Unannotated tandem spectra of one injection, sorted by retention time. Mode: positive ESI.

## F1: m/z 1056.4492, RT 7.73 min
<537.3948, 100> <538.3986, 86> <539.3956, 36> <540.3964, 10>

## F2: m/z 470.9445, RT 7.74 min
<101.0620, 11> <108.0083, 11> <111.0473, 7> <116.0532, 67> <162.0606, 6> <163.8441, 3> <172.1164, 100> <173.1212, 17> <174.1089, 15> <174.1326, 13> <184.8858, 15> <219.8568, 13> <242.9814, 11> <268.0305, 16> <270.0153, 7> <284.0065, 12> <286.9287, 15> <307.1155, 7> <319.1388, 18> <352.0977, 12> <364.7730, 11> <367.2789, 19> <435.2243, 15> <469.2995, 11> <469.3426, 12> <469.3926, 16>

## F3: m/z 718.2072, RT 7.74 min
<118.0915, 42> <139.0367, 43> <192.1104, 50> <195.0918, 42> <196.0922, 40> <201.0845, 41> <212.1476, 73> <214.0816, 40> <215.1312, 40> <216.1377, 49> <216.1559, 49> <231.1263, 47> <242.1496, 68> <250.1379, 59> <259.1255, 51> <286.1482, 47> <288.1540, 75> <298.1414, 51> <317.1649, 42> <326.9801, 41> <357.2778, 40> <429.2287, 49> <486.2956, 100> <487.2743, 40> <537.4005, 82> <546.3008, 50> <603.3055, 41> <656.4383, 50>

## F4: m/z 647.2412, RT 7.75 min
<111.9739, 8> <117.0705, 11> <130.1579, 12> <132.9911, 8> <133.1013, 16> <145.1020, 9> <147.1153, 60> <148.1187, 18> <189.0273, 8> <189.1593, 21> <235.0505, 67> <236.0515, 12> <241.1121, 11> <291.1125, 100> <292.1187, 32> <309.1153, 8> <347.1755, 96> <348.1796, 28> <385.2268, 26> <386.2408, 10> <403.2482, 10> <441.2887, 72> <442.2941, 49> <443.2906, 8> <479.2831, 8> <508.3936, 8> <585.4244, 8> <591.3889, 20>

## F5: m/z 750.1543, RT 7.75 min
<142.0827, 2> <236.1332, 2> <250.1910, 3> <282.0873, 3> <315.0602, 2> <316.0683, 2> <331.1349, 3> <333.0732, 3> <387.2063, 4> <449.1415, 2> <487.1894, 3> <488.1776, 3> <488.5406, 2> <521.2278, 3> <625.4787, 2> <631.4205, 4> <653.3030, 7> <654.3252, 2> <655.3118, 4> <693.3463, 19> <694.3492, 9> <695.3452, 11> <696.3456, 7> <697.3620, 3> <709.3755, 100> <710.3789, 38> <711.3783, 54> <712.3826, 24>

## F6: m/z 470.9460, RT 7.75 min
<99.0313, 6> <116.0526, 40> <118.0502, 4> <128.1437, 11> <129.9164, 5> <148.0223, 3> <149.0581, 4> <170.0929, 4> <172.1147, 100> <173.1115, 4> <174.1092, 13> <204.0897, 5> <208.0783, 4> <251.0448, 4> <262.0100, 4> <268.0300, 4> <270.0148, 3> <284.0227, 4> <285.0366, 5> <286.0395, 8> <287.0327, 4> <288.0371, 12> <293.8333, 5> <296.0105, 5> <398.3902, 4> <468.2988, 3> <468.5228, 4> <469.3978, 4>

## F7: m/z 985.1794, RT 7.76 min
<116.0525, 23> <121.0861, 2> <128.1408, 7> <158.0943, 2> <172.1151, 69> <173.1177, 4> <174.1124, 4> <186.8935, 2> <208.0770, 4> <214.9469, 2> <226.9529, 2> <257.2414, 2> <265.9162, 2> <268.0223, 3> <286.0326, 14> <288.0292, 4> <289.3539, 2> <298.0274, 2> <362.8022, 2> <363.1711, 3> <380.1630, 2> <419.2388, 3> <471.1041, 100> <472.1026, 23> <473.0997, 54> <474.1029, 12> <475.0953, 8> <537.3890, 3>

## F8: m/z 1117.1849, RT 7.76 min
<116.0529, 10> <128.1446, 8> <172.1149, 48> <173.1159, 7> <268.0210, 4> <270.0175, 4> <286.0343, 6> <288.0315, 7> <434.6797, 2> <471.0291, 3> <471.1034, 100> <472.1049, 26> <473.1012, 56> <474.1031, 16> <475.0974, 4> <537.3900, 30> <538.3959, 5>

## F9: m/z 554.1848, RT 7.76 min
<109.0635, 49> <136.0464, 41> <151.0744, 42> <153.0796, 38> <161.0661, 45> <167.0849, 98> <185.0792, 46> <186.0863, 44> <198.0812, 46> <208.0726, 44> <226.0825, 50> <226.8132, 45> <236.1362, 51> <250.1312, 41> <297.3475, 42> <303.2278, 46> <312.1476, 40> <341.8207, 41> <433.2328, 46> <439.2190, 48> <491.3347, 56> <492.3253, 43> <496.2961, 66> <517.8115, 40> <550.6512, 44> <551.3457, 100> <551.6434, 69> <552.3405, 42>

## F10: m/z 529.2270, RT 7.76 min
<115.0187, 33> <121.0642, 31> <133.0338, 29> <133.0637, 65> <134.1725, 43> <143.0159, 32> <151.0750, 33> <161.0307, 37> <161.0603, 84> <165.0544, 50> <165.0919, 38> <167.0687, 31> <176.0442, 40> <177.0888, 47> <179.0702, 33> <181.1670, 34> <183.0643, 54> <189.0492, 100> <201.0757, 28> <207.0699, 31> <225.0733, 50> <320.7437, 41> <342.2744, 35> <359.2021, 41> <395.2818, 34> <483.3897, 31> <488.3603, 35> <527.4209, 31>

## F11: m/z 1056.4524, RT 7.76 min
<537.3942, 100> <538.3975, 91> <539.3951, 39> <540.3951, 10>

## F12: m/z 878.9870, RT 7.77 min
<116.0524, 27> <117.0543, 2> <128.1423, 7> <172.1147, 69> <173.1171, 6> <174.1109, 3> <268.0235, 3> <270.0220, 2> <286.0345, 7> <288.0283, 4> <395.1594, 2> <471.1021, 100> <472.1042, 20> <473.0998, 44> <474.1016, 9> <475.0953, 4>

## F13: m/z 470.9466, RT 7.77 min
<95.1288, 8> <102.8864, 6> <109.8732, 7> <113.1179, 5> <115.0546, 5> <116.0527, 76> <116.0880, 7> <118.0455, 6> <121.0660, 5> <128.1444, 8> <139.0735, 7> <151.1473, 6> <166.0184, 5> <172.1133, 100> <172.1444, 9> <172.9649, 6> <173.1165, 15> <174.1189, 15> <185.0797, 7> <204.0919, 7> <207.9710, 5> <210.0691, 6> <223.9441, 6> <236.0284, 6> <268.0276, 10> <270.0172, 7> <284.0117, 5> <286.0179, 5>

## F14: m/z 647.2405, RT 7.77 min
<119.0845, 8> <147.0355, 7> <147.1161, 82> <148.1205, 8> <161.1333, 7> <235.0493, 65> <236.0525, 15> <237.0968, 8> <291.1129, 100> <292.1159, 12> <347.1737, 83> <348.1802, 21> <349.1764, 8> <385.2245, 12> <386.2384, 7> <391.3161, 7> <403.2324, 15> <423.2000, 7> <441.2866, 42> <442.2943, 24> <443.2994, 8> <471.1183, 8> <479.2665, 15> <535.3575, 8> <537.3865, 10> <591.3796, 7> <645.4507, 10> <645.4929, 7>

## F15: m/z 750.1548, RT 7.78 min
<271.0954, 3> <305.2201, 3> <315.0504, 4> <331.1402, 2> <351.0753, 3> <387.2050, 5> <419.1977, 2> <447.1537, 3> <480.6832, 3> <487.1777, 3> <521.2263, 2> <575.3533, 3> <583.2045, 2> <631.4190, 3> <632.4021, 3> <640.2611, 3> <653.3097, 6> <654.3268, 3> <655.3053, 2> <693.3486, 19> <694.3412, 7> <695.3422, 8> <696.3494, 4> <709.3765, 100> <710.3798, 44> <711.3769, 45> <712.3721, 23> <713.4628, 3>

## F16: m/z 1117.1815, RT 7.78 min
<116.0515, 8> <128.1439, 9> <172.1140, 36> <173.1189, 5> <268.0200, 9> <286.0320, 8> <287.0364, 2> <288.0319, 3> <395.1704, 2> <471.1013, 100> <472.1048, 27> <473.0992, 65> <474.1024, 11> <475.0928, 12> <537.3929, 31> <538.3924, 10> <539.3834, 3> <540.3904, 2>

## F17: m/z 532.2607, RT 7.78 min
<105.0033, 11> <111.1138, 10> <115.0240, 25> <122.1062, 11> <133.0264, 12> <137.0530, 15> <140.0775, 13> <140.1576, 11> <142.0751, 11> <143.0163, 100> <144.0175, 15> <161.0210, 13> <179.0962, 11> <212.1425, 11> <213.0014, 11> <284.8005, 12> <330.1784, 14> <350.1602, 14> <361.2029, 11> <369.2015, 14> <467.9958, 11> <487.3168, 15> <508.7869, 11> <514.6940, 11> <529.3812, 10> <529.3994, 17> <529.4108, 20> <530.4030, 29>

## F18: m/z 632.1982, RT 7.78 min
<120.8558, 38> <153.9965, 37> <175.0744, 65> <187.0752, 39> <193.0318, 39> <205.0840, 53> <216.1386, 57> <218.1591, 37> <233.0800, 68> <234.0995, 36> <251.0895, 43> <260.1226, 51> <266.1300, 36> <290.1361, 87> <293.1669, 59> <308.1450, 46> <309.1447, 36> <324.1521, 41> <377.2027, 37> <392.1645, 36> <460.2693, 52> <563.3760, 38> <572.3880, 66> <573.3860, 58> <574.4037, 59> <575.3533, 50> <576.3787, 100> <630.3991, 59>

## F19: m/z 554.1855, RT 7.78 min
<95.0844, 17> <121.0649, 18> <123.0805, 18> <133.0701, 17> <139.0748, 35> <140.0893, 19> <150.0605, 21> <151.0714, 17> <167.0690, 72> <168.0708, 18> <185.0792, 98> <186.0839, 36> <189.0540, 24> <189.0951, 17> <205.0838, 20> <225.0445, 18> <267.0844, 18> <328.1022, 20> <379.2053, 51> <380.2123, 27> <381.2084, 34> <439.2193, 43> <491.3229, 32> <492.3323, 32> <495.2840, 18> <533.3319, 20> <551.3536, 100> <552.3535, 30>

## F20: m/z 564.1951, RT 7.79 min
<139.0359, 28> <156.0608, 46> <157.0523, 30> <169.0945, 31> <172.8210, 33> <177.1280, 28> <198.0777, 32> <212.1201, 32> <240.1212, 69> <241.1270, 36> <258.1318, 100> <259.1266, 30> <259.1447, 40> <303.1644, 36> <309.1612, 35> <310.3142, 32> <339.3622, 34> <370.2486, 37> <372.2557, 27> <392.2324, 39> <393.2388, 44> <394.2361, 27> <481.2550, 27> <482.3759, 73> <483.3730, 48> <504.3643, 54> <505.3628, 28> <561.3898, 61>

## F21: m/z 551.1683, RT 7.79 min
<121.0652, 19> <123.0817, 17> <133.0611, 28> <139.0753, 67> <151.0738, 20> <161.0582, 28> <167.0691, 48> <169.0828, 15> <179.0708, 46> <180.0767, 18> <185.0782, 55> <207.0665, 46> <208.0687, 20> <225.0773, 66> <227.0780, 21> <263.0851, 15> <281.1395, 16> <325.0817, 15> <368.3654, 17> <377.1864, 22> <379.2059, 31> <380.2186, 22> <437.2093, 52> <439.2292, 20> <489.3168, 38> <491.3286, 62> <492.3267, 17> <549.3436, 100>

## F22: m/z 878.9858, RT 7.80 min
<116.0539, 20> <127.8939, 4> <128.1423, 12> <143.0117, 4> <159.9665, 4> <172.0504, 4> <172.1139, 43> <173.1196, 9> <174.1084, 7> <194.7950, 5> <226.1601, 5> <270.0146, 4> <274.8468, 5> <286.0334, 12> <311.1564, 5> <311.2969, 4> <328.3374, 4> <367.2508, 5> <420.1997, 4> <467.1922, 4> <471.1036, 100> <472.1043, 27> <473.1014, 73> <474.0999, 24> <475.0964, 16> <527.3656, 4> <537.3965, 4> <549.3213, 5>

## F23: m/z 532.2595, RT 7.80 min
<104.9949, 17> <115.0201, 53> <119.0230, 13> <133.0268, 11> <143.0148, 100> <144.0131, 27> <145.0156, 18> <152.8949, 11> <161.0235, 39> <164.1164, 13> <167.0690, 14> <168.1077, 12> <185.0797, 20> <199.1413, 11> <209.0842, 11> <242.1097, 19> <309.7817, 13> <316.8345, 17> <325.1176, 20> <365.1218, 13> <397.8220, 11> <434.4304, 17> <445.0017, 18> <449.2355, 11> <508.8286, 11> <516.4216, 16> <529.4041, 40> <530.4017, 11>

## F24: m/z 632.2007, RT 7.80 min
<122.0911, 37> <131.0827, 37> <169.0468, 42> <189.0901, 55> <205.0884, 60> <216.1009, 54> <233.0815, 45> <234.1402, 58> <249.1090, 39> <251.0871, 64> <262.1354, 54> <266.1355, 100> <291.1474, 50> <293.1703, 99> <294.1768, 40> <308.1465, 100> <402.1887, 38> <421.2571, 37> <460.2695, 41> <516.3127, 43> <520.2806, 47> <520.3146, 58> <572.3885, 72> <573.3994, 47> <574.3908, 55> <575.3493, 43> <623.3694, 41> <630.4265, 51>

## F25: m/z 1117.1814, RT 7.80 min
<102.8806, 2> <116.0520, 10> <162.8211, 2> <172.1135, 28> <173.1201, 3> <218.0730, 3> <252.1369, 3> <268.0185, 4> <270.0205, 6> <286.0330, 6> <287.0695, 2> <288.0321, 5> <367.0716, 2> <395.1577, 2> <444.6953, 2> <471.1029, 100> <472.1069, 27> <473.1005, 45> <474.1065, 10> <475.1039, 7> <476.0990, 2> <511.9536, 2> <537.3912, 35> <538.3964, 10> <539.3997, 6> <1038.8577, 2>

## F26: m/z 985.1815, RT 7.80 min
<116.0515, 14> <121.0137, 4> <143.0164, 5> <155.0360, 5> <172.0064, 5> <172.0321, 4> <172.1151, 70> <173.1192, 6> <197.9725, 5> <208.0724, 9> <266.1465, 5> <268.0203, 8> <286.0318, 11> <288.0252, 8> <337.8432, 5> <395.1705, 5> <436.0830, 4> <457.9505, 4> <464.3181, 4> <470.9035, 4> <471.1033, 100> <472.1033, 28> <473.1003, 57> <473.8796, 4> <474.1051, 15> <475.0998, 6> <504.1885, 4> <537.3828, 5>

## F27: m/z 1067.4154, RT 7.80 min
<165.0509, 7> <185.0775, 19> <207.0663, 10> <208.0695, 7> <243.0366, 7> <251.8020, 17> <290.7026, 7> <338.1908, 7> <389.3368, 9> <455.1989, 8> <460.1893, 8> <492.3308, 9> <495.9986, 9> <536.2836, 7> <538.3995, 9> <539.3949, 7> <547.3691, 12> <549.3384, 67> <550.3438, 24> <551.3552, 100> <551.4109, 12> <552.3530, 13> <553.3672, 93> <554.2549, 8> <554.3682, 45> <555.3676, 13> <555.3779, 14> <556.3843, 7>

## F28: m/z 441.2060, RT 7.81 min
<95.0844, 33> <109.0657, 32> <153.0598, 35> <165.8394, 16> <181.0443, 100> <191.0300, 24> <228.2661, 22> <257.0720, 15> <295.1582, 24> <319.1699, 16> <321.2640, 10> <331.1709, 25> <335.1087, 17> <342.2400, 35> <356.2994, 26> <367.3462, 24> <403.3510, 28> <420.0855, 28> <439.3268, 26> <439.5270, 37>

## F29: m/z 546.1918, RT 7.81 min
<122.0933, 28> <162.9354, 34> <165.0944, 30> <179.0699, 37> <180.9489, 28> <188.9861, 30> <197.0795, 30> <220.9995, 46> <225.0733, 70> <225.9626, 28> <263.1308, 29> <281.1375, 34> <333.1100, 34> <360.1832, 28> <376.2533, 29> <377.1837, 57> <433.2572, 30> <434.2458, 76> <435.2535, 86> <437.2072, 63> <484.4050, 34> <488.3203, 28> <489.2663, 30> <489.3228, 50> <490.3170, 31> <543.4018, 71> <544.3873, 100> <544.4233, 40>

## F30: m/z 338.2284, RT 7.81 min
<95.0863, 42> <103.0523, 35> <107.0854, 32> <109.0988, 100> <121.0991, 42> <128.1056, 49> <139.1044, 40> <149.1343, 63> <150.1339, 47> <153.1214, 38> <180.9473, 38> <199.1918, 50> <244.1082, 60> <321.3069, 26> <336.2534, 51>

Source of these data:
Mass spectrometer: maXis
Preparation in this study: Compounds diluted from 10 mM DMSO stock into methanol to 10 µM; Kinetex C18 column, 7 min water-acetonitrile gradient with 0.1% formic acid, Bruker maXis qTOF, positive ESI, data-dependent MS/MS.
Run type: standard
Material: 8,8-Dimethyl-10H-pyrano[2,3-f]chromen-2,9-dione
Extract: methanol
Method: Bruker maXis qTOF, C18, positive ESI, data-dependent MS/MS
Dataset: Pretwick Phytochemical Library (NIH)
